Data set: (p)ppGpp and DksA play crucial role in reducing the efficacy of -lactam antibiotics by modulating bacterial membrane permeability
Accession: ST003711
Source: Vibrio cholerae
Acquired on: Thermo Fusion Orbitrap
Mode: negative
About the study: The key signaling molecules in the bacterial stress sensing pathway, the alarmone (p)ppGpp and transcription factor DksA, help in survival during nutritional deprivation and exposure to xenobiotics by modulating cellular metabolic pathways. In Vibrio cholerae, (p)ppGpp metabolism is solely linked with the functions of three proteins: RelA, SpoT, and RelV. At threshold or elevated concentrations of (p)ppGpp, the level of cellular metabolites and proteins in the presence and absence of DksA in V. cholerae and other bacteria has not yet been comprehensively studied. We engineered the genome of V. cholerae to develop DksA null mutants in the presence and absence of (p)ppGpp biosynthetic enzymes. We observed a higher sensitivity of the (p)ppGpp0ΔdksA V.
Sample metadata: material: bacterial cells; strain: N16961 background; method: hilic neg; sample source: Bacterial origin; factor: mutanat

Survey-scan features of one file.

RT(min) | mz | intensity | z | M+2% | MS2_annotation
1.08 | 221.155 | 1.1e5 | - | - |
1.08 | 429.323 | 9.3e4 | - | - |
1.08 | 239.202 | 8.7e4 | - | - |
1.08 | 389.068 | 7.5e4 | - | - |
1.08 | 671.466 | 7.1e4 | - | - |
1.08 | 337.188 | 7.0e4 | - | - |
1.08 | 358.213 | 6.9e4 | - | - |
1.08 | 765.492 | 6.6e4 | - | - |
1.08 | 643.434 | 6.2e4 | - | - |
1.08 | 467.244 | 6.1e4 | - | - |
1.08 | 287.223 | 6.0e4 | - | - |
1.11 | 420.251 | 8.9e6 | 1 | 3 | C22H34N3O5-
1.11 | 473.218 | 1.2e6 | 1 | - |
1.11 | 199.170 | 1.1e6 | 1 | - |
1.11 | 239.060 | 9.5e5 | 1 | 11 | C8H15O6S-
1.11 | 197.155 | 7.6e5 | - | - |
1.11 | 241.181 | 6.7e5 | 1 | - |
1.11 | 330.265 | 5.2e5 | - | - | C18H36NO4-
1.11 | 358.297 | 4.3e5 | 1 | - |
1.11 | 361.260 | 4.1e5 | - | - |
1.11 | 293.176 | 3.7e5 | - | - |
1.11 | 243.197 | 3.5e5 | - | - |
1.11 | 223.029 | 3.5e5 | - | - |
1.11 | 515.265 | 2.9e5 | - | - |
1.11 | 575.286 | 2.9e5 | 1 | - |
1.11 | 384.312 | 2.4e5 | - | - |
1.11 | 459.203 | 1.8e5 | - | - |
1.11 | 529.244 | 1.5e5 | - | - |
1.11 | 344.281 | 1.4e5 | - | - |
1.11 | 299.259 | 1.4e5 | 1 | - |
1.11 | 240.059 | 1.3e5 | - | - |
1.11 | 316.249 | 1.3e5 | - | - |
1.11 | 185.155 | 1.1e5 | - | - |
1.11 | 247.044 | 1.1e5 | - | - |
1.11 | 589.266 | 9.6e4 | - | - |
1.11 | 211.134 | 8.8e4 | - | - |
1.11 | 574.423 | 7.7e4 | 1 | - |
1.11 | 195.139 | 6.0e4 | - | - |
1.11 | 645.451 | 6.0e4 | - | - |
1.14 | 215.165 | 6.2e5 | - | - | C12H23O3-
1.14 | 171.139 | 3.9e5 | - | - |
1.14 | 270.208 | 1.4e5 | - | - |
1.14 | 192.067 | 1.1e5 | - | - |
1.14 | 225.150 | 8.4e4 | - | - |
1.14 | 152.035 | 5.9e4 | - | - |
1.17 | 509.288 | 1.3e6 | 1 | - |
1.17 | 157.123 | 5.9e5 | 1 | - |
1.17 | 165.041 | 5.1e5 | - | - |
1.17 | 151.040 | 3.9e5 | 1 | - |
1.17 | 233.046 | 2.4e5 | - | - |
1.17 | 213.150 | 2.1e5 | - | - |
1.17 | 267.114 | 1.5e5 | - | - |
1.17 | 225.062 | 1.3e5 | - | - |
1.17 | 489.213 | 1.1e5 | - | - |
1.17 | 241.039 | 9.6e4 | - | - |
1.17 | 531.260 | 7.2e4 | 1 | - |
1.17 | 673.463 | 6.8e4 | 2 | - |
1.17 | 136.892 | 6.1e4 | - | - |
1.17 | 591.281 | 6.1e4 | - | - |
1.20 | 483.273 | 3.2e6 | 1 | - | LPG 16:0, C22H45O9P [M-H]-
1.20 | 481.257 | 1.4e6 | 1 | - | LPG 16:1, C22H43O9P [M-H]-
1.20 | 143.108 | 1.1e6 | 1 | - |
1.20 | 129.056 | 6.0e5 | - | - |
1.20 | 437.240 | 5.8e5 | 1 | - |
1.20 | 788.509 | 3.5e5 | 1 | - |
1.20 | 253.145 | 3.3e5 | - | - |
1.20 | 134.894 | 1.9e5 | - | - |
1.20 | 163.076 | 1.6e5 | - | - |
1.20 | 110.958 | 1.5e5 | - | - |
1.20 | 144.045 | 1.4e5 | - | - |
1.20 | 814.524 | 1.2e5 | - | - |
1.20 | 445.187 | 8.7e4 | - | - |
1.20 | 505.208 | 7.2e4 | - | - |
1.20 | 156.963 | 7.1e4 | - | - |
1.23 | 843.515 | 3.7e5 | 1 | - |
1.23 | 187.134 | 1.0e5 | - | - |
1.23 | 762.493 | 9.6e4 | - | - |
1.23 | 817.499 | 7.5e4 | - | - |
1.26 | 285.126 | 1.1e5 | - | - |
1.26 | 129.092 | 5.9e4 | - | - |
1.29 | 686.477 | 3.3e6 | 1 | - |
1.29 | 714.508 | 2.7e6 | 1 | 15 | PE 34:2, C39H74NO8P [M-H]-
1.29 | 452.278 | 1.5e6 | 1 | 3 |
1.29 | 478.294 | 8.4e5 | 1 | 3 | LPE 18:1, C23H46NO7P [M-H]-
1.29 | 348.276 | 7.9e5 | 1 | - |
1.29 | 121.029 | 5.1e5 | 1 | - |
1.29 | 422.328 | 3.8e5 | - | - |
1.29 | 424.247 | 2.2e5 | 1 | - |
1.29 | 362.247 | 2.0e5 | 1 | - |
1.29 | 658.446 | 1.9e5 | 1 | - | PE 30:2, C35H66NO8P [M-H]-
1.29 | 334.260 | 1.9e5 | - | - |
1.29 | 165.056 | 1.6e5 | - | - | C9H9O3-
1.29 | 115.040 | 1.5e5 | - | - |
1.29 | 408.312 | 1.4e5 | - | - |
1.29 | 131.071 | 1.3e5 | - | - |
1.29 | 171.103 | 9.6e4 | - | - |
1.29 | 115.076 | 9.3e4 | - | - |
1.29 | 167.035 | 8.7e4 | - | - |
1.29 | 632.430 | 8.2e4 | 1 | - |
1.29 | 728.524 | 7.9e4 | 1 | - |
1.29 | 702.472 | 6.2e4 | 1 | - |
1.32 | 688.492 | 7.0e6 | 1 | 7 |
1.32 | 662.477 | 3.3e6 | 1 | 9 | PE 30:0, C35H70NO8P [M-H]-
1.32 | 660.461 | 1.1e6 | 1 | - |
1.32 | 211.010 | 1.6e5 | - | - |
1.32 | 229.029 | 1.5e5 | - | - | C8H9N2O4S-
1.32 | 634.446 | 1.3e5 | 1 | - | PE 28:0, C33H66NO8P [M-H]-
1.32 | 742.540 | 1.1e5 | 1 | 9 |
1.32 | 691.512 | 9.3e4 | 1 | - |
1.32 | 704.488 | 7.8e4 | 1 | - |
1.35 | 101.061 | 8.7e4 | - | - |
1.38 | 398.266 | 2.2e5 | 1 | - | C20H36N3O5-
1.38 | 384.251 | 1.6e5 | 1 | - |
1.38 | 217.003 | 1.2e5 | 1 | - |
1.38 | 511.350 | 7.3e4 | 1 | - |
1.38 | 497.335 | 6.9e4 | - | - |
1.41 | 156.991 | 1.0e6 | 1 | 8 |
1.41 | 149.028 | 3.5e5 | 1 | 5 |
1.41 | 487.306 | 3.0e5 | 1 | 29 |
1.41 | 285.182 | 2.1e5 | 1 | - | C14H25N2O4-
1.41 | 271.167 | 1.7e5 | 1 | - |
1.41 | 117.056 | 1.3e5 | 1 | - |
1.41 | 600.390 | 1.3e5 | 1 | 25 |
1.41 | 356.104 | 1.0e5 | 1 | 6 |
1.41 | 134.047 | 8.2e4 | - | - |
1.41 | 296.082 | 6.9e4 | 1 | - |
1.41 | 127.040 | 6.3e4 | - | - |
1.44 | 147.066 | 9.3e5 | 1 | - | C6H11O4-
1.44 | 374.222 | 5.3e5 | 1 | 28 |
1.44 | 141.017 | 3.1e5 | 1 | - |
1.44 | 142.975 | 2.9e5 | 1 | 8 |
1.44 | 261.138 | 1.9e5 | 1 | 37 |
1.44 | 127.001 | 8.2e4 | - | - |
1.44 | 99.009 | 7.8e4 | - | - |
1.44 | 137.024 | 7.1e4 | - | - |
1.50 | 197.808 | 2.5e5 | - | - |
1.50 | 195.811 | 2.0e5 | - | - |
1.50 | 116.928 | 1.4e5 | - | - |
1.50 | 199.805 | 1.3e5 | - | - |
1.50 | 257.819 | 9.8e4 | - | - |
1.50 | 255.822 | 8.8e4 | - | - |
1.50 | 125.035 | 8.6e4 | - | - |
1.50 | 153.868 | 7.5e4 | - | - |
1.50 | 96.970 | 7.1e4 | - | - |
1.53 | 134.895 | 6.9e5 | - | - |
1.53 | 332.059 | 4.4e5 | 1 | 34 |
1.53 | 162.839 | 4.1e5 | - | - |
1.53 | 160.842 | 4.0e5 | - | - |
1.53 | 162.842 | 1.4e5 | - | - |
1.53 | 220.971 | 1.3e5 | - | - |
1.53 | 164.836 | 1.2e5 | - | - |
1.53 | 164.839 | 1.2e5 | - | - |
1.53 | 201.040 | 1.2e5 | 1 | 7 | C8H9O6-
1.53 | 258.764 | 1.1e5 | - | - |
1.53 | 332.697 | 1.1e5 | - | - |
1.53 | 182.834 | 8.9e4 | - | - |
1.53 | 334.694 | 8.3e4 | - | - |
1.53 | 256.767 | 7.1e4 | - | - |
1.53 | 135.895 | 7.1e4 | - | - |
1.53 | 260.762 | 6.0e4 | - | - |
1.56 | 136.892 | 2.1e5 | - | - |
1.56 | 92.928 | 1.6e5 | - | - |
1.56 | 94.925 | 1.2e5 | - | - |
1.56 | 293.055 | 1.1e5 | 1 | 33 |
1.56 | 184.831 | 8.5e4 | - | - |
1.59 | 108.902 | 8.1e5 | - | - |
1.59 | 309.084 | 1.5e5 | 1 | - | C12H13N4O6-
1.62 | 110.899 | 5.6e5 | - | - |
1.76 | 111.020 | 1.0e6 | 1 | 1 |
1.79 | 298.070 | 1.2e5 | 1 | 33 |
1.88 | 165.019 | 6.9e4 | - | - | C8H5O4-
2.06 | 838.006 | 1.7e5 | 1 | - |
2.06 | 329.483 | 8.9e4 | - | - |
2.06 | 301.983 | 7.2e4 | - | - |
2.06 | 330.481 | 6.9e4 | - | - |
2.06 | 839.338 | 6.7e4 | 1 | 31 |
2.09 | 452.278 | 6.9e4 | 1 | - |
2.12 | 450.263 | 8.0e4 | 1 | - | LPE 16:1, C21H42NO7P [M-H]-
2.12 | 694.002 | 7.9e4 | 1 | 88 |
2.15 | 719.487 | 2.0e5 | 1 | 10 | PG 32:1, C38H73O10P [M-H]-
2.15 | 745.503 | 7.8e4 | 1 | - | PG 34:2, C40H75O10P [M-H]-
2.18 | 70.946 | 5.4e5 | - | - |
2.18 | 72.943 | 4.3e5 | - | - |
2.18 | 89.969 | 1.6e5 | - | - |
2.18 | 80.975 | 1.5e5 | - | - |
2.18 | 94.990 | 1.1e5 | - | - |
2.18 | 409.986 | 7.6e4 | 1 | 51 |
2.18 | 837.507 | 7.3e4 | 1 | 55 |
2.18 | 693.336 | 6.5e4 | - | - |
2.21 | 140.976 | 4.8e5 | - | - |
2.21 | 142.973 | 4.8e5 | - | - |
2.21 | 195.976 | 2.5e5 | - | - |
2.21 | 87.972 | 2.3e5 | - | - |
2.21 | 193.979 | 1.8e5 | - | - |
2.21 | 125.946 | 1.7e5 | - | - |
2.21 | 123.949 | 1.7e5 | - | - |
2.21 | 144.970 | 1.5e5 | - | - |
2.21 | 197.973 | 1.2e5 | - | - |
2.21 | 836.010 | 1.1e5 | - | - |
2.21 | 462.990 | 9.6e4 | 1 | 66 |
2.21 | 838.672 | 8.6e4 | 1 | - |
2.21 | 695.333 | 8.5e4 | 1 | 50 |
2.21 | 694.667 | 8.5e4 | 1 | 83 |
2.21 | 836.675 | 8.4e4 | 3 | - |
2.21 | 840.004 | 8.3e4 | 1 | 22 |
2.21 | 82.972 | 8.1e4 | - | - |
2.21 | 74.940 | 7.2e4 | - | - |
2.21 | 498.991 | 6.7e4 | - | - |
2.21 | 328.484 | 6.6e4 | - | - |
2.21 | 499.656 | 6.3e4 | - | - |
2.21 | 498.325 | 6.2e4 | - | - |
2.21 | 127.943 | 6.1e4 | - | - |
2.27 | 117.019 | 3.4e5 | 1 | - | C4H5O4-
2.27 | 116.035 | 9.6e4 | - | - | C4H6NO3-
2.27 | 102.019 | 6.7e4 | - | - |
2.30 | 101.024 | 7.5e5 | 1 | - | C4H5O3-
2.30 | 75.009 | 9.8e4 | - | - |
2.30 | 129.056 | 7.2e4 | - | - |
2.30 | 128.035 | 6.1e4 | - | - |
2.30 | 112.985 | 6.1e4 | - | - |
2.33 | 410.222 | 2.0e5 | 1 | 31 |
2.33 | 339.200 | 1.7e5 | 1 | - |
2.33 | 325.184 | 1.4e5 | 1 | - |
2.33 | 112.896 | 1.0e5 | - | - |
2.33 | 449.174 | 8.1e4 | - | - |
2.33 | 144.030 | 8.0e4 | - | - |
2.36 | 265.148 | 6.8e4 | 1 | - |
2.36 | 311.169 | 6.6e4 | 1 | - | C17H27O3S-
2.39 | 122.025 | 4.7e6 | 1 | - |
2.39 | 135.031 | 1.7e6 | - | - | C5H3N4O-
2.39 | 257.043 | 1.0e6 | 1 | 34 |
2.39 | 360.072 | 4.5e5 | 1 | 34 | C12H15ClN5O6-
2.39 | 80.965 | 2.8e5 | - | - |
2.39 | 160.842 | 2.8e5 | - | - |
2.39 | 162.839 | 2.5e5 | 1 | 42 |
2.39 | 133.050 | 2.4e5 | 1 | - |
2.39 | 110.976 | 2.4e5 | - | - |
2.39 | 171.008 | 1.8e5 | 1 | 36 | C5H4ClN4O-
2.39 | 115.004 | 1.3e5 | - | - |
2.39 | 162.842 | 1.0e5 | - | - |
2.39 | 229.156 | 8.1e4 | - | - |
2.39 | 231.045 | 6.3e4 | - | - |
2.42 | 145.050 | 2.6e6 | 1 | 1 | C6H9O4-
2.42 | 279.039 | 7.3e5 | 1 | 33 |
2.42 | 302.066 | 5.5e5 | - | - |
2.42 | 134.895 | 5.0e5 | - | - |
2.42 | 134.047 | 3.9e5 | 1 | - | C5H4N5-
2.42 | 304.063 | 1.7e5 | 1 | - |
2.42 | 136.892 | 1.6e5 | - | - |
2.42 | 127.040 | 1.1e5 | - | - |
2.42 | 101.061 | 8.7e4 | 1 | - |
2.42 | 184.831 | 8.7e4 | - | - |
2.42 | 182.834 | 8.0e4 | - | - |
2.44 | 155.010 | 2.0e6 | 1 | 1 | C5H3N2O4-
2.44 | 111.020 | 1.3e6 | 1 | - |
2.44 | 434.266 | 1.7e5 | 1 | - |
2.44 | 374.245 | 1.7e5 | 1 | - |
2.44 | 258.764 | 1.0e5 | - | - |
2.44 | 332.697 | 9.7e4 | - | - |
2.44 | 399.080 | 8.3e4 | - | - |
2.44 | 334.694 | 8.0e4 | - | - |
2.44 | 195.811 | 7.8e4 | - | - |
2.44 | 256.767 | 7.1e4 | - | - |
2.47 | 89.024 | 4.9e6 | 1 | 1 | C3H5O3-
2.47 | 189.034 | 1.5e5 | - | - | C6H9N2O3S-
2.50 | 162.957 | 1.1e5 | - | - |
2.50 | 103.040 | 7.6e4 | - | - |
2.53 | 197.808 | 9.8e4 | - | - |
2.53 | 325.079 | 6.7e4 | - | - |
2.56 | 243.062 | 1.4e5 | 1 | - | C9H11N2O6-
2.56 | 320.870 | 6.0e4 | - | - |
2.59 | 116.928 | 1.1e5 | - | - |
2.59 | 136.034 | 9.6e4 | - | - |
2.59 | 231.045 | 6.0e4 | - | - |
2.62 | 255.822 | 7.3e4 | - | - |
2.62 | 128.959 | 6.7e4 | - | - |
2.62 | 282.897 | 6.6e4 | - | - |
2.62 | 257.819 | 6.6e4 | - | - |
2.68 | 274.093 | 2.5e6 | 1 | 1 | C11H16NO7-
2.68 | 310.070 | 3.4e5 | 1 | 29 | C11H17ClNO7-
2.68 | 337.089 | 1.6e5 | 1 | - |
2.68 | 549.194 | 1.1e5 | - | - | C22H33N2O14-
2.71 | 324.095 | 4.5e5 | 1 | - | C12H14N5O6-
2.71 | 202.072 | 1.3e5 | - | - |
2.77 | 218.103 | 2.0e6 | 1 | - |
2.77 | 300.182 | 6.1e5 | 1 | - | C15H26NO5-
2.77 | 160.061 | 4.5e5 | 1 | - | C6H11NO4 [M-H]-
2.77 | 254.080 | 2.6e5 | 1 | 34 | C9H17NO5 [M+Cl]-
2.77 | 131.035 | 1.0e5 | - | - | C5H7O4-
2.77 | 231.135 | 7.3e4 | - | - |
2.80 | 128.035 | 2.5e6 | 1 | - | C5H6NO3-
2.80 | 146.046 | 1.8e6 | - | - |
2.80 | 137.035 | 6.7e5 | - | - | C6H5N2O2-
2.80 | 229.119 | 2.8e5 | - | - | C10H17N2O4-
2.80 | 165.023 | 2.7e5 | 1 | - |
2.80 | 187.098 | 2.5e5 | - | - |
2.80 | 116.035 | 1.7e5 | - | - | C4H6NO3-
2.80 | 211.001 | 1.5e5 | - | - | C5H8O7P-
2.80 | 188.093 | 1.5e5 | - | - | C8H14NO4-
2.80 | 152.996 | 1.1e5 | - | - | C3H6O5P-
2.80 | 132.030 | 1.1e5 | - | - |
2.80 | 74.025 | 9.7e4 | - | - |
2.80 | 93.046 | 8.7e4 | - | - |
2.80 | 229.083 | 6.8e4 | - | - |
2.80 | 201.124 | 6.2e4 | - | - |
2.80 | 103.040 | 6.0e4 | - | - |
2.83 | 105.019 | 1.2e6 | 1 | 1 | C3H5O4-
2.83 | 177.040 | 6.8e5 | 1 | - | 2-keto-3-deoxy-d-gluconic acid, C6H10O6 [M-H]-
2.83 | 283.069 | 2.8e5 | 1 | - |
2.83 | 217.119 | 2.6e5 | 1 | - | C9H17N2O4-
2.83 | 187.072 | 2.5e5 | - | - |
2.83 | 75.009 | 1.8e5 | - | - |
2.83 | 149.045 | 1.5e5 | 1 | - |
2.83 | 127.040 | 1.4e5 | - | - |
2.83 | 87.009 | 1.3e5 | - | - |
2.83 | 359.125 | 1.3e5 | 1 | - |
2.83 | 326.111 | 1.3e5 | 1 | - |
2.83 | 171.030 | 1.2e5 | - | - |
2.83 | 258.146 | 9.2e4 | - | - |
2.83 | 199.969 | 8.3e4 | - | - |
2.83 | 227.140 | 8.0e4 | 1 | - |
2.83 | 173.057 | 5.9e4 | - | - |
2.86 | 215.067 | 1.9e6 | 1 | 1 | C8H11N2O5-
2.86 | 237.092 | 2.9e5 | 1 | 5 | C8H18N2O4S [M-H]-
2.86 | 185.057 | 9.4e4 | - | - |
2.86 | 377.136 | 8.6e4 | - | - |
2.86 | 216.051 | 8.5e4 | - | - |
2.86 | 289.000 | 7.7e4 | - | - |
2.86 | 165.019 | 6.2e4 | - | - |
2.86 | 159.030 | 6.2e4 | - | - |
2.89 | 450.359 | 1.3e6 | 1 | - |
2.89 | 436.343 | 3.4e5 | - | - |
2.89 | 426.315 | 1.8e5 | - | - |
2.89 | 433.344 | 1.0e5 | - | - |
2.89 | 173.082 | 7.5e4 | - | - |
2.89 | 96.970 | 7.2e4 | - | - |
2.95 | 422.328 | 6.1e6 | 1 | 4 |
2.95 | 408.312 | 1.4e6 | 1 | - |
2.95 | 398.283 | 7.2e5 | 1 | 32 |
2.95 | 405.313 | 4.8e5 | 1 | - |
2.95 | 374.239 | 2.6e5 | 1 | 64 |
2.95 | 384.268 | 2.6e5 | - | - |
2.95 | 394.296 | 2.5e5 | 1 | - |
2.95 | 391.297 | 9.3e4 | - | - |
2.95 | 386.265 | 7.8e4 | - | - |
2.98 | 110.036 | 6.8e5 | 1 | - |
2.98 | 115.076 | 9.8e4 | - | - |
3.01 | 167.021 | 7.9e4 | - | - |
3.01 | 360.312 | 6.3e4 | - | - |
3.04 | 134.894 | 3.1e5 | - | - |
3.04 | 179.056 | 1.5e5 | 1 | - |
3.04 | 136.892 | 9.9e4 | - | - |
3.07 | 190.952 | 1.8e5 | - | - |
3.10 | 117.019 | 1.6e7 | 1 | 1 |
3.10 | 73.029 | 1.6e6 | 1 | 1 |
3.10 | 273.002 | 7.6e5 | 1 | 7 |
3.10 | 99.009 | 4.2e5 | 1 | - |
3.10 | 145.014 | 1.9e5 | 1 | - | C5H5O5-
3.12 | 346.934 | 8.7e4 | 1 | 46 |
3.12 | 310.958 | 7.7e4 | 1 | 14 |
3.12 | 192.949 | 5.9e4 | - | - |
3.18 | 257.028 | 1.5e5 | 1 | - |
3.21 | 174.978 | 8.4e4 | - | - |
3.24 | 195.811 | 7.9e4 | - | - |
3.24 | 228.908 | 7.9e4 | 1 | 35 |
3.27 | 197.808 | 1.1e5 | - | - |
3.30 | 218.103 | 1.9e5 | 1 | - | C9H16NO5-
3.63 | 267.074 | 5.6e5 | 1 | - |
3.63 | 303.050 | 1.3e5 | 1 | 34 |
3.66 | 477.173 | 9.1e4 | 1 | - |
3.69 | 138.020 | 4.5e5 | - | - |
3.77 | 151.045 | 8.0e4 | - | - |
3.77 | 223.975 | 5.9e4 | - | - |
3.80 | 333.884 | 6.2e4 | 1 | 104 |
3.83 | 110.899 | 1.8e5 | - | - |
3.83 | 186.019 | 1.3e5 | 1 | 34 | C5H5ClN5O-
3.86 | 150.042 | 1.4e6 | - | - | C5H4N5O-
3.86 | 101.061 | 7.0e4 | 1 | - | C5H9O2-
3.89 | 300.182 | 1.0e5 | 1 | - |
3.89 | 133.015 | 8.2e4 | - | - |
3.92 | 144.111 | 6.6e4 | - | - |
3.98 | 137.036 | 1.2e5 | 1 | - | C6H5N2O2-
4.04 | 143.108 | 7.4e5 | - | - | C8H15O2-
4.10 | 245.043 | 8.6e5 | 1 | 2 | C6H14O8P-
4.10 | 108.902 | 2.7e5 | - | - |
4.13 | 118.931 | 7.4e4 | - | - |
4.16 | 128.959 | 7.6e4 | - | - |
4.19 | 146.046 | 2.9e5 | 1 | - |
4.39 | 243.062 | 7.7e4 | 1 | - |
4.45 | 105.019 | 1.5e5 | - | - | C3H5O4-
4.48 | 128.035 | 4.0e5 | 1 | - |
4.63 | 256.059 | 5.6e5 | 1 | 32 |
4.63 | 164.072 | 4.3e5 | 1 | - | C9H11NO2 [M-H]-
4.63 | 318.061 | 1.7e5 | - | - |
4.63 | 244.083 | 1.3e5 | 1 | - | C10H14NO6-
4.63 | 215.033 | 1.0e5 | 1 | 37 |
4.75 | 130.087 | 1.1e6 | 1 | - |
4.75 | 273.002 | 1.8e5 | 1 | 6 |
4.75 | 190.952 | 1.0e5 | - | - |
4.75 | 257.028 | 7.0e4 | 1 | - |
